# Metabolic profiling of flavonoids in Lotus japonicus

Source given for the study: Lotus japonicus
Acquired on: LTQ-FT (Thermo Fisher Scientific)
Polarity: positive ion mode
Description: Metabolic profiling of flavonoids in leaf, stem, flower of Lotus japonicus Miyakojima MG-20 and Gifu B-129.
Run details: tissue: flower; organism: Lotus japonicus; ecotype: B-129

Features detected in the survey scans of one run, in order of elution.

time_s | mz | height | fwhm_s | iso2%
29 | 207.1591 | 1.3e5 | 4 | -
48 | 207.1613 | 1.4e5 | 3 | -
58 | 1123.6437 | 1.6e5 | 6 | -
68 | 609.2632 | 1.3e5 | 4 | -
90 | 271.1899 | 1.3e5 | 5 | -
92 | 609.2709 | 1.4e5 | 4 | -
106 | 1124.6387 | 1.2e5 | 5 | -
109 | 207.1581 | 1.2e5 | 3 | -
120 | 271.1836 | 1.3e5 | 7 | -
168 | 271.1879 | 1.3e5 | 3 | -
174 | 609.2635 | 1.3e5 | 4 | -
179 | 1123.5915 | 1.7e5 | 7 | -
179 | 609.2729 | 1.2e5 | 4 | -
188 | 609.2713 | 1.3e5 | 4 | -
204 | 1123.6156 | 2.3e5 | 3 | -
206 | 1123.6436 | 2.4e5 | 6 | -
216 | 235.1808 | 1.3e5 | 3 | -
232 | 1123.6485 | 1.7e5 | 3 | -
236 | 1123.6452 | 1.9e5 | 2 | -
248 | 235.1804 | 1.4e5 | 3 | -
251 | 1123.6126 | 2.4e5 | 4 | -
254 | 1123.6408 | 2.1e5 | 2 | -
257 | 1124.6802 | 1.9e5 | 226 | -
263 | 1123.6360 | 2.1e5 | 4 | -
265 | 1123.6768 | 2.5e5 | 226 | -
265 | 609.2643 | 1.5e5 | 3 | -
273 | 1123.6337 | 2.5e5 | 3 | -
273 | 609.2805 | 1.6e5 | 241 | -
283 | 609.2611 | 1.7e5 | 2 | -
326 | 1139.6505 | 2.5e5 | 13 | 26
330 | 1139.5876 | 2.2e5 | 4 | -
351 | 399.1446 | 2.7e5 | 5 | 2
359 | 258.1117 | 2.3e5 | 3 | -
365 | 395.0951 | 1.4e5 | 7 | -
367 | 564.2131 | 2.2e5 | 6 | -
368 | 455.1159 | 4.1e5 | 9 | 9
368 | 490.1764 | 1.3e5 | 9 | -
372 | 325.1127 | 3.3e5 | 8 | -
372 | 543.1326 | 1.2e5 | 10 | -
373 | 380.0306 | 1.5e5 | 3 | -
373 | 262.1263 | 1.4e5 | 5 | -
373 | 378.0328 | 1.4e5 | 3 | -
378 | 219.0285 | 1.5e6 | 3 | -
379 | 381.0793 | 3.7e5 | 12 | -
383 | 219.0275 | 6.1e5 | 4 | -
383 | 609.2804 | 1.2e5 | 34 | 7
385 | 1139.5852 | 2.9e5 | 3 | -
385 | 1139.6504 | 1.9e5 | 19 | 27
394 | 458.1866 | 9.6e5 | 8 | 2
397 | 325.1128 | 1.7e5 | 6 | -
397 | 705.1848 | 1.3e5 | 9 | -
399 | 381.0798 | 1.6e6 | 6 | 3
399 | 360.1499 | 2.8e5 | 11 | -
399 | 543.1320 | 2.0e5 | 10 | -
402 | 723.1952 | 1.4e5 | 19 | 7
404 | 704.2130 | 1.8e5 | 12 | -
404 | 875.2709 | 1.6e5 | 7 | -
406 | 504.1922 | 2.4e5 | 7 | -
406 | 381.0869 | 7.1e5 | 4 | -
408 | 365.1047 | 1.6e5 | 13 | -
413 | 609.1934 | 1.4e5 | 3 | -
427 | 664.1161 | 2.8e5 | 5 | -
430 | 482.1073 | 1.5e5 | 7 | -
438 | 1139.6502 | 2.0e5 | 208 | -
445 | 1140.6535 | 1.3e5 | 208 | -
447 | 609.3008 | 1.6e5 | 5 | -
453 | 381.0679 | 2.6e5 | 5 | -
461 | 381.0795 | 4.1e5 | 5 | -
467 | 360.1500 | 1.9e5 | 3 | -
473 | 1139.5747 | 1.3e5 | 5 | -
476 | 365.1045 | 1.2e5 | 3 | -
487 | 235.1814 | 1.4e5 | 3 | -
493 | 609.2718 | 1.2e5 | 4 | -
506 | 235.1816 | 1.5e5 | 4 | -
525 | 609.2682 | 1.3e5 | 3 | -
528 | 1123.6385 | 1.9e5 | 5 | -
528 | 1139.5654 | 1.7e5 | 4 | -
540 | 308.0922 | 1.3e5 | 3 | -
553 | 1123.6441 | 1.9e5 | 7 | -
555 | 1124.6057 | 1.2e5 | 4 | -
561 | 1123.6320 | 1.7e5 | 5 | -
577 | 1123.6428 | 2.0e5 | 5 | -
593 | 1139.5742 | 1.4e5 | 3 | -
597 | 1123.6387 | 1.3e5 | 5 | -
598 | 609.2514 | 1.3e5 | 3 | -
617 | 308.0911 | 8.7e5 | 3 | 4
625 | 1123.6296 | 1.8e5 | 5 | -
632 | 1123.5998 | 1.9e5 | 5 | -
641 | 609.2649 | 1.5e5 | 4 | -
647 | 308.0900 | 1.4e5 | 3 | -
648 | 210.0593 | 7.4e5 | 3 | -
659 | 215.0178 | 1.4e5 | 3 | -
661 | 1123.6357 | 1.9e5 | 4 | -
662 | 210.0620 | 1.8e5 | 3 | -
669 | 235.1800 | 1.5e5 | 3 | -
688 | 210.0593 | 3.5e5 | 3 | -
704 | 1124.6454 | 1.3e5 | 5 | -
740 | 609.2731 | 1.4e5 | 3 | -
746 | 322.1043 | 1.8e5 | 3 | -
754 | 1123.6367 | 3.0e5 | 6 | -
760 | 613.1589 | 1.2e5 | 8 | -
761 | 1123.6343 | 2.0e5 | 4 | -
769 | 322.1049 | 8.2e5 | 5 | -
771 | 480.1134 | 1.2e5 | 27 | -
801 | 609.2695 | 2.0e5 | 3 | -
801 | 378.0348 | 2.1e5 | 3 | -
809 | 609.2641 | 1.8e5 | 4 | -
819 | 609.2709 | 1.7e5 | 4 | -
824 | 1123.6160 | 2.3e5 | 4 | -
829 | 1123.6336 | 1.7e5 | 5 | -
832 | 378.0351 | 1.3e5 | 3 | -
833 | 609.2629 | 1.6e5 | 4 | -
837 | 1123.6358 | 2.9e5 | 3 | -
848 | 1123.6177 | 2.3e5 | 4 | -
859 | 609.2663 | 1.3e5 | 3 | -
865 | 609.2647 | 1.5e5 | 3 | -
866 | 269.1008 | 4.8e5 | 3 | -
866 | 235.1823 | 1.4e5 | 3 | -
869 | 268.1038 | 5.0e5 | 7 | -
874 | 609.2654 | 1.3e5 | 3 | -
878 | 609.2654 | 1.5e5 | 3 | -
894 | 1124.6282 | 1.8e5 | 4 | -
901 | 609.2645 | 1.5e5 | 3 | -
903 | 1139.6501 | 1.7e5 | 424 | -
910 | 1123.6037 | 2.7e5 | 3 | -
916 | 321.0986 | 1.5e5 | 5 | -
918 | 641.1902 | 3.6e5 | 7 | 11
922 | 1123.6089 | 4.1e5 | 3 | -
926 | 609.2630 | 1.3e5 | 4 | -
930 | 1123.6377 | 2.9e5 | 4 | -
932 | 609.2702 | 1.5e5 | 3 | -
938 | 1123.6404 | 2.7e5 | 6 | -
952 | 295.1482 | 1.2e5 | 3 | -
956 | 609.2689 | 1.5e5 | 3 | -
960 | 1123.6467 | 2.8e5 | 5 | -
965 | 1123.6168 | 3.3e5 | 5 | -
971 | 348.1287 | 1.4e5 | 10 | -
972 | 609.2687 | 1.3e5 | 6 | -
979 | 1123.6412 | 2.9e5 | 8 | -
986 | 609.2642 | 1.5e5 | 3 | -
988 | 378.0331 | 1.3e5 | 5 | -
991 | 1123.6138 | 3.0e5 | 4 | -
991 | 506.2020 | 1.3e5 | 4 | -
993 | 270.0934 | 5.3e5 | 3 | -
993 | 514.1917 | 1.6e5 | 9 | -
993 | 637.7445 | 1.4e5 | 7 | -
995 | 609.2704 | 2.4e5 | 3 | -
1002 | 231.1320 | 5.9e5 | 3 | -
1014 | 1123.6334 | 3.2e5 | 5 | -
1019 | 1123.6444 | 2.9e5 | 2 | -
1023 | 609.2692 | 1.2e5 | 3 | -
1026 | 1123.6433 | 4.0e5 | 3 | -
1032 | 609.2717 | 1.4e5 | 3 | -
1036 | 1123.5990 | 4.1e5 | 3 | -
1041 | 1123.6412 | 3.7e5 | 4 | -
1048 | 249.2066 | 1.5e5 | 3 | -
1052 | 609.2652 | 1.3e5 | 4 | -
1053 | 378.0361 | 1.3e5 | 4 | -
1058 | 1123.6390 | 2.6e5 | 3 | -
1058 | 1124.6029 | 1.7e5 | 5 | -
1066 | 1123.6396 | 2.6e5 | 4 | -
1067 | 1139.5752 | 1.2e5 | 6 | -
1076 | 1123.6344 | 3.4e5 | 6 | -
1084 | 1123.6421 | 3.5e5 | 2 | -
1096 | 1123.6290 | 3.8e5 | 3 | -
1097 | 425.1917 | 4.7e5 | 8 | 2
1104 | 282.0928 | 1.4e5 | 3 | -
1105 | 1123.5989 | 3.2e5 | 3 | -
1105 | 609.2524 | 2.4e5 | 5 | -
1110 | 1124.6157 | 1.7e5 | 3 | -
1125 | 1123.6411 | 3.7e5 | 6 | -
1127 | 284.1111 | 2.2e5 | 3 | -
1128 | 609.2714 | 1.8e5 | 3 | -
1135 | 284.1127 | 1.4e5 | 3 | -
1139 | 609.2681 | 2.8e5 | 3 | -
1140 | 279.1558 | 1.5e5 | 3 | -
1143 | 277.1393 | 5.2e5 | 20 | -
1144 | 519.2183 | 3.4e5 | 14 | -
1144 | 667.7444 | 2.2e5 | 18 | -
1144 | 539.6940 | 1.4e5 | 3 | -
1144 | 541.2002 | 3.4e5 | 20 | 3
1144 | 546.1779 | 1.6e5 | 18 | -
1145 | 538.6937 | 1.7e5 | 18 | -
1148 | 282.0956 | 9.0e5 | 3 | -
1148 | 538.1918 | 7.4e5 | 9 | -
1151 | 298.0686 | 3.3e5 | 13 | -
1153 | 609.2691 | 2.2e5 | 5 | -
1156 | 1123.6428 | 3.4e5 | 6 | -
1157 | 282.0946 | 7.4e5 | 3 | -
1161 | 609.2675 | 1.6e5 | 3 | -
1163 | 282.0955 | 3.0e5 | 2 | -
1167 | 1123.6318 | 2.5e5 | 3 | -
1175 | 538.1777 | 8.7e5 | 3 | -
1179 | 298.0685 | 1.8e5 | 6 | -
1181 | 867.2125 | 1.7e5 | 17 | -
1182 | 541.2001 | 4.2e5 | 26 | -
1182 | 538.6934 | 3.2e5 | 26 | -
1182 | 298.0684 | 1.9e5 | 4 | -
1184 | 261.1156 | 9.2e5 | 3 | -
1184 | 422.1652 | 5.4e5 | 10 | -
